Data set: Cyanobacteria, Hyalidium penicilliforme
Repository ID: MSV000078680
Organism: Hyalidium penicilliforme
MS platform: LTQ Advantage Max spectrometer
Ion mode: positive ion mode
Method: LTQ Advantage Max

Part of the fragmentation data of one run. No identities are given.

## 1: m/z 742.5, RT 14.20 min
m/z=725.4 int=9; m/z=724.3 int=100; m/z=681.4 int=2; m/z=680.3 int=16; m/z=655.3 int=7; m/z=639.3 int=6; m/z=622.3 int=5; m/z=621.4 int=39; m/z=593.4 int=5; m/z=542.3 int=6; m/z=422.3 int=3; m/z=421.2 int=29; m/z=397.3 int=4; m/z=380.2 int=4

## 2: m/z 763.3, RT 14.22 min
m/z=744.2 int=100; m/z=726.2 int=82; m/z=708.2 int=68; m/z=690.2 int=58; m/z=672.1 int=55; m/z=654.2 int=36; m/z=636.2 int=16; m/z=618.3 int=8; m/z=600.4 int=3

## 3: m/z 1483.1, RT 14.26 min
m/z=1463.8 int=7; m/z=1282.2 int=4; m/z=1081.0 int=3; m/z=775.3 int=4; m/z=721.2 int=36; m/z=720.1 int=63; m/z=703.3 int=78; m/z=702.2 int=100; m/z=685.4 int=13; m/z=684.3 int=15; m/z=667.4 int=17; m/z=666.4 int=9; m/z=649.4 int=15; m/z=648.3 int=8

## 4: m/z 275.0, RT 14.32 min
m/z=257.1 int=100; m/z=239.1 int=21; m/z=229.1 int=4; m/z=219.1 int=5; m/z=215.1 int=14; m/z=205.2 int=4; m/z=201.0 int=7; m/z=188.0 int=8; m/z=186.9 int=10; m/z=183.1 int=11; m/z=173.1 int=10; m/z=171.2 int=4; m/z=169.1 int=7; m/z=147.0 int=9

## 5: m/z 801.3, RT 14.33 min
m/z=769.3 int=32; m/z=768.3 int=100; m/z=740.2 int=6; m/z=658.2 int=8; m/z=575.3 int=2; m/z=574.2 int=11; m/z=573.1 int=3; m/z=561.1 int=16; m/z=560.1 int=76; m/z=559.0 int=39; m/z=376.1 int=2; m/z=375.0 int=8; m/z=374.0 int=6

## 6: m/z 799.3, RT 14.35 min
m/z=767.4 int=100; m/z=766.8 int=6; m/z=672.3 int=2; m/z=573.1 int=9; m/z=559.2 int=91; m/z=374.0 int=12

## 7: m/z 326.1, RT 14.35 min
m/z=326.2 int=47; m/z=317.3 int=33; m/z=309.3 int=21; m/z=308.1 int=63; m/z=294.2 int=30; m/z=290.2 int=31; m/z=283.3 int=100; m/z=256.6 int=38; m/z=249.6 int=30; m/z=228.0 int=23; m/z=226.1 int=18; m/z=210.8 int=31; m/z=189.9 int=18; m/z=179.0 int=34

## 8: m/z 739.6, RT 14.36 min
m/z=722.5 int=17; m/z=721.2 int=31; m/z=720.2 int=100; m/z=711.4 int=7; m/z=708.2 int=8; m/z=707.5 int=9; m/z=702.2 int=24; m/z=695.3 int=9; m/z=694.3 int=8; m/z=667.4 int=8; m/z=659.0 int=23; m/z=651.7 int=7; m/z=619.5 int=10; m/z=540.3 int=17

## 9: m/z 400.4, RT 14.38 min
m/z=391.3 int=36; m/z=384.3 int=100; m/z=382.3 int=30; m/z=373.2 int=9; m/z=368.2 int=57; m/z=335.5 int=7; m/z=240.8 int=14; m/z=212.8 int=5; m/z=205.0 int=24; m/z=188.9 int=3; m/z=187.9 int=46; m/z=184.0 int=5; m/z=170.0 int=30; m/z=138.0 int=7

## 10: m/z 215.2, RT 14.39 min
m/z=197.0 int=89; m/z=187.1 int=41; m/z=185.0 int=20; m/z=172.8 int=38; m/z=170.9 int=24; m/z=158.9 int=100; m/z=157.8 int=26; m/z=157.1 int=14; m/z=155.1 int=57; m/z=144.8 int=26; m/z=143.0 int=74; m/z=141.0 int=17; m/z=132.8 int=9; m/z=98.9 int=11

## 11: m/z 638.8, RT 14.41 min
m/z=621.5 int=45; m/z=620.8 int=51; m/z=620.1 int=100; m/z=606.7 int=35; m/z=579.1 int=70; m/z=578.4 int=39; m/z=563.4 int=57; m/z=562.3 int=62; m/z=561.6 int=32; m/z=540.9 int=64; m/z=535.3 int=31; m/z=534.3 int=74; m/z=518.3 int=58; m/z=443.3 int=39

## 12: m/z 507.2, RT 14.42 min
m/z=489.2 int=5; m/z=475.1 int=11; m/z=474.1 int=10; m/z=448.1 int=100; m/z=447.1 int=13; m/z=419.2 int=5; m/z=407.2 int=35; m/z=391.2 int=4; m/z=373.1 int=24; m/z=362.1 int=5; m/z=349.1 int=7; m/z=348.2 int=5; m/z=347.2 int=26; m/z=319.2 int=6

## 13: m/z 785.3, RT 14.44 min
m/z=767.5 int=2; m/z=766.4 int=8; m/z=753.3 int=100; m/z=740.4 int=2; m/z=658.3 int=2; m/z=559.2 int=92; m/z=374.1 int=14

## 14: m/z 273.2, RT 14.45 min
m/z=255.1 int=100; m/z=237.1 int=49; m/z=231.1 int=9; m/z=227.0 int=26; m/z=213.1 int=32; m/z=211.0 int=10; m/z=199.0 int=16; m/z=195.1 int=13; m/z=185.0 int=13; m/z=173.0 int=10; m/z=171.0 int=30; m/z=159.0 int=18; m/z=145.0 int=14; m/z=130.9 int=11

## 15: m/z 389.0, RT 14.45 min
m/z=379.8 int=28; m/z=371.3 int=74; m/z=370.4 int=47; m/z=357.0 int=35; m/z=353.3 int=100; m/z=352.7 int=38; m/z=350.9 int=21; m/z=339.3 int=25; m/z=335.1 int=20; m/z=307.3 int=56; m/z=271.1 int=21; m/z=255.0 int=20; m/z=253.2 int=34; m/z=234.9 int=18

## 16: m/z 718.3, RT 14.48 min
m/z=700.3 int=97; m/z=699.6 int=23; m/z=682.4 int=18; m/z=681.2 int=5; m/z=664.1 int=3; m/z=663.1 int=4; m/z=645.3 int=4; m/z=628.2 int=3; m/z=627.2 int=5; m/z=597.2 int=100; m/z=579.2 int=65; m/z=561.2 int=14

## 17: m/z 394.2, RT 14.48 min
m/z=384.2 int=6; m/z=378.3 int=16; m/z=377.4 int=100; m/z=361.8 int=33; m/z=361.2 int=41; m/z=280.1 int=5; m/z=226.9 int=23; m/z=206.1 int=7; m/z=205.0 int=38; m/z=189.0 int=10; m/z=188.0 int=53; m/z=171.1 int=7; m/z=170.0 int=44; m/z=137.9 int=9

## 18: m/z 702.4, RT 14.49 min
m/z=684.3 int=67; m/z=683.2 int=100; m/z=666.2 int=28; m/z=665.3 int=31; m/z=648.4 int=4; m/z=647.2 int=3

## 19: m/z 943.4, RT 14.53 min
m/z=926.3 int=5; m/z=925.4 int=40; m/z=899.4 int=4; m/z=830.2 int=13; m/z=813.3 int=7; m/z=812.3 int=100; m/z=794.2 int=4; m/z=768.3 int=19; m/z=714.2 int=8; m/z=693.4 int=4; m/z=630.4 int=12; m/z=612.3 int=12; m/z=584.3 int=4; m/z=516.3 int=8

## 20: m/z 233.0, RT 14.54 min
m/z=221.7 int=7; m/z=217.8 int=7; m/z=217.1 int=100; m/z=215.1 int=52; m/z=197.1 int=7; m/z=193.0 int=7; m/z=172.8 int=19; m/z=169.1 int=9; m/z=161.1 int=9; m/z=148.6 int=6; m/z=146.9 int=11; m/z=137.0 int=13; m/z=132.9 int=7; m/z=131.0 int=8

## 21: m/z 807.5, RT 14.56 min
m/z=789.4 int=10; m/z=775.4 int=15; m/z=750.3 int=44; m/z=749.4 int=100; m/z=748.5 int=13; m/z=708.4 int=8; m/z=701.4 int=9; m/z=691.3 int=18; m/z=690.3 int=59; m/z=685.4 int=10; m/z=581.3 int=14; m/z=549.4 int=14; m/z=548.7 int=12; m/z=547.4 int=15

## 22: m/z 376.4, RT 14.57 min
m/z=358.1 int=5; m/z=344.1 int=100; m/z=318.2 int=6; m/z=263.2 int=9; m/z=245.1 int=4; m/z=237.1 int=4; m/z=211.1 int=6; m/z=205.0 int=20; m/z=171.1 int=20; m/z=145.1 int=6; m/z=143.0 int=4; m/z=138.9 int=4; m/z=136.9 int=6; m/z=129.0 int=4

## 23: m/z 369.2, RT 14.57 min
m/z=360.7 int=6; m/z=333.3 int=12; m/z=331.0 int=100; m/z=233.0 int=2; m/z=219.0 int=11

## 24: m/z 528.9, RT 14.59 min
m/z=511.3 int=100; m/z=510.4 int=61; m/z=493.6 int=14; m/z=492.8 int=41; m/z=469.1 int=16; m/z=449.3 int=18; m/z=444.5 int=13; m/z=415.2 int=11; m/z=413.4 int=20; m/z=410.4 int=24; m/z=409.1 int=10; m/z=388.3 int=16; m/z=330.8 int=13; m/z=301.1 int=15

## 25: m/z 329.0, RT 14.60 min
m/z=311.1 int=100; m/z=310.3 int=16; m/z=297.2 int=15; m/z=293.2 int=26; m/z=291.0 int=51; m/z=284.7 int=16; m/z=273.2 int=48; m/z=260.9 int=11; m/z=258.9 int=10; m/z=255.2 int=16; m/z=252.8 int=47; m/z=250.7 int=32; m/z=236.9 int=10; m/z=186.4 int=11

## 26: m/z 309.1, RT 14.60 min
m/z=292.3 int=7; m/z=291.1 int=100; m/z=273.1 int=80; m/z=255.2 int=14; m/z=249.2 int=17; m/z=237.1 int=9; m/z=213.2 int=4; m/z=203.1 int=4; m/z=181.0 int=3; m/z=174.9 int=5; m/z=167.0 int=5; m/z=145.0 int=4; m/z=137.0 int=8; m/z=114.9 int=5

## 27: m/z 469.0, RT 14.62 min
m/z=451.3 int=100; m/z=450.5 int=82; m/z=433.1 int=93; m/z=423.4 int=36; m/z=389.0 int=65; m/z=387.1 int=58; m/z=369.1 int=91; m/z=353.3 int=57; m/z=350.9 int=50; m/z=349.6 int=47; m/z=335.2 int=36; m/z=317.2 int=36; m/z=316.5 int=33; m/z=234.9 int=57

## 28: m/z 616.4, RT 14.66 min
m/z=599.3 int=100; m/z=598.1 int=19; m/z=581.2 int=39; m/z=580.6 int=6; m/z=563.3 int=10; m/z=357.1 int=3

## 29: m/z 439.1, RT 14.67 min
m/z=421.2 int=100; m/z=420.5 int=9; m/z=402.9 int=3; m/z=401.0 int=2; m/z=370.1 int=3; m/z=357.1 int=4; m/z=319.1 int=14; m/z=304.6 int=2; m/z=221.1 int=40; m/z=196.9 int=12

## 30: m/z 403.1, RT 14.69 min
m/z=403.4 int=9; m/z=393.9 int=7; m/z=385.1 int=97; m/z=384.5 int=60; m/z=374.6 int=7; m/z=370.4 int=19; m/z=367.0 int=100; m/z=364.9 int=11; m/z=357.2 int=6; m/z=348.5 int=36; m/z=341.5 int=12; m/z=340.4 int=73; m/z=235.1 int=7; m/z=181.0 int=9
